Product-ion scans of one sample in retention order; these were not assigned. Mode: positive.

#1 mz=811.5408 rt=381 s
184.0753 = 100
185.0784 = 9
811.5372 = 50

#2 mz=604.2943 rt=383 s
104.1089 = 100
319.2002 = 20
337.2072 = 17
455.1861 = 23
483.2511 = 15
499.2134 = 14
502.2632 = 27
558.2891 = 25
600.8754 = 15
604.2919 = 19

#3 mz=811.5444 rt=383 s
104.1090 = 85
184.0759 = 100
483.2504 = 32
507.2465 = 12
539.3141 = 9
542.3238 = 64
543.3264 = 14
551.3165 = 15
566.3243 = 21
811.5373 = 42

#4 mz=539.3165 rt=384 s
86.0989 = 7
104.1093 = 89
146.9842 = 4
184.0761 = 58
483.2502 = 100
484.2544 = 14
502.3336 = 5
509.7793 = 5
526.3311 = 8
539.3140 = 12

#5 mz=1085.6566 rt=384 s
104.1098 = 58
520.3419 = 37
542.3235 = 100
543.3304 = 19
544.3436 = 78
545.3442 = 28
566.3237 = 96
567.3260 = 22
568.3406 = 37
1085.6566 = 75

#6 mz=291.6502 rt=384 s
86.0983 = 27
104.1094 = 78
112.9935 = 60
125.0021 = 19
136.9337 = 25
162.9505 = 51
184.0755 = 100
192.9593 = 26
198.9712 = 15
210.9733 = 18

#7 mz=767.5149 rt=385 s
104.1097 = 3
184.0777 = 19
242.9367 = 3
518.3220 = 4
519.3248 = 3
542.3041 = 3
649.0273 = 3
707.4913 = 6
767.5128 = 100

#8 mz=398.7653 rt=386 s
86.0989 = 25
159.1194 = 6
295.1941 = 13
313.2127 = 8
319.1984 = 77
320.2010 = 25
337.2078 = 100
338.2101 = 22
339.2087 = 9
379.3138 = 11

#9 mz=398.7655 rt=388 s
125.0006 = 9
163.0175 = 13
184.0776 = 14
295.2001 = 16
296.2976 = 9
319.1958 = 100
320.2021 = 25
337.2066 = 98
338.2166 = 15
379.3229 = 9

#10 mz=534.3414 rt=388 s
119.0859 = 2
184.0756 = 2
293.1545 = 2
420.3266 = 2
531.3301 = 2
531.8294 = 2
534.3403 = 100

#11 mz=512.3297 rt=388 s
89.0614 = 2
117.0929 = 2
159.1418 = 3
184.0743 = 3
186.1262 = 2
337.3156 = 2
468.3625 = 3
509.2696 = 1
509.3350 = 2
512.3273 = 100

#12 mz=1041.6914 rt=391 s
104.1094 = 18
496.3417 = 90
497.3450 = 32
518.3218 = 30
519.3276 = 12
544.3406 = 16
546.3586 = 100
547.3615 = 25
1039.6757 = 10
1041.6881 = 98

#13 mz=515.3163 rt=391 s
104.1090 = 49
146.9844 = 5
313.2746 = 7
459.2503 = 100
460.2555 = 11
512.3261 = 9
512.8271 = 9
515.3225 = 4

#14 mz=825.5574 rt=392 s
104.1096 = 1
184.0758 = 22
319.1952 = 1
478.3320 = 1
507.3181 = 1
522.3640 = 1
524.2759 = 1
747.0223 = 1
764.6099 = 1
825.5558 = 100

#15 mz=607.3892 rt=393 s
89.0608 = 3
115.1141 = 2
117.0946 = 2
147.1044 = 3
177.1210 = 2
215.1540 = 3
311.1465 = 3
544.3511 = 2
605.2963 = 3
607.3875 = 100

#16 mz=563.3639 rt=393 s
89.0637 = 1
103.0779 = 2
117.0932 = 1
133.0874 = 2
145.1247 = 1
147.1032 = 2
177.1137 = 1
337.2050 = 1
560.8514 = 1
563.3610 = 100

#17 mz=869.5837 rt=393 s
184.0784 = 4
489.7988 = 2
544.3422 = 11
545.3402 = 4
780.5508 = 4
781.5789 = 3
867.5563 = 6
869.5856 = 100

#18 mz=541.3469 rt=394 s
86.0990 = 4
104.1094 = 51
146.9846 = 5
339.2926 = 3
485.2667 = 100
486.2696 = 13
541.3463 = 45

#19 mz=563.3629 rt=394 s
89.0621 = 4
104.1070 = 1
133.0881 = 3
145.1283 = 3
177.1150 = 3
337.2014 = 2
535.3077 = 1
560.3088 = 4
561.3511 = 3
563.3585 = 100

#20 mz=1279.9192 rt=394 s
104.1099 = 5
184.0754 = 9
522.3591 = 30
523.3586 = 9
544.3394 = 17
545.3401 = 6
758.5740 = 29
759.5718 = 16
780.5511 = 6
1279.9169 = 100

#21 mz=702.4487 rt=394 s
129.0927 = 3
147.1052 = 3
161.1184 = 3
177.1152 = 6
184.0764 = 51
185.0760 = 4
575.3230 = 4
699.4426 = 4
700.4301 = 5
702.4455 = 100

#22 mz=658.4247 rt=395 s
89.0622 = 7
133.0886 = 6
159.1400 = 5
184.0768 = 2
191.1285 = 4
215.1470 = 2
478.3286 = 4
544.3356 = 4
632.3883 = 2
658.4203 = 100

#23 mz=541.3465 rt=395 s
104.1087 = 38
133.0872 = 5
146.9851 = 5
184.0743 = 6
485.2664 = 82
486.2708 = 14
538.3423 = 6
539.3234 = 12
539.6683 = 27
541.3474 = 100

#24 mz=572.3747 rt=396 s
86.0975 = 5
89.0617 = 5
104.1086 = 41
125.0013 = 5
184.0750 = 100
185.0763 = 5
554.3582 = 6
570.3665 = 35
570.8671 = 21
572.3719 = 9

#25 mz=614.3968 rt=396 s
89.0612 = 2
129.0907 = 1
133.0860 = 3
147.1047 = 1
161.1186 = 1
177.1149 = 2
611.3550 = 1
612.0437 = 1
612.3792 = 2
614.3921 = 100

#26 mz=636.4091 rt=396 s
89.0618 = 6
103.0774 = 2
133.0881 = 3
147.1029 = 3
159.1412 = 2
177.1159 = 3
184.0783 = 2
194.1210 = 2
633.4211 = 2
636.4050 = 100

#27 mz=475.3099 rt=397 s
89.0616 = 1
101.0627 = 3
305.2104 = 2
331.1512 = 2
417.2115 = 3
439.4360 = 1
461.2801 = 1
472.2956 = 1
473.2947 = 3
475.3052 = 100

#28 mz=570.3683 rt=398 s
89.0631 = 3
103.0800 = 2
104.1105 = 5
133.0910 = 2
184.0794 = 4
511.2918 = 12
512.2886 = 3
567.3599 = 3
568.3487 = 2
570.3759 = 100

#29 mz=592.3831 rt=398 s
89.0634 = 3
115.1180 = 2
147.1034 = 2
184.0787 = 12
191.1366 = 2
301.1696 = 2
532.3407 = 2
589.0462 = 2
589.4052 = 2
592.3904 = 100

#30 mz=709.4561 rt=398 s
89.0633 = 4
147.1079 = 3
191.1293 = 3
203.1708 = 3
219.1323 = 3
652.4698 = 3
706.5637 = 3
707.4250 = 3
707.4875 = 5
709.4633 = 100

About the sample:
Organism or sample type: Homo sapiens
Mass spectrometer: maXis
Sample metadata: clinical group: inflammatory bowel disease; material: blood serum
Study: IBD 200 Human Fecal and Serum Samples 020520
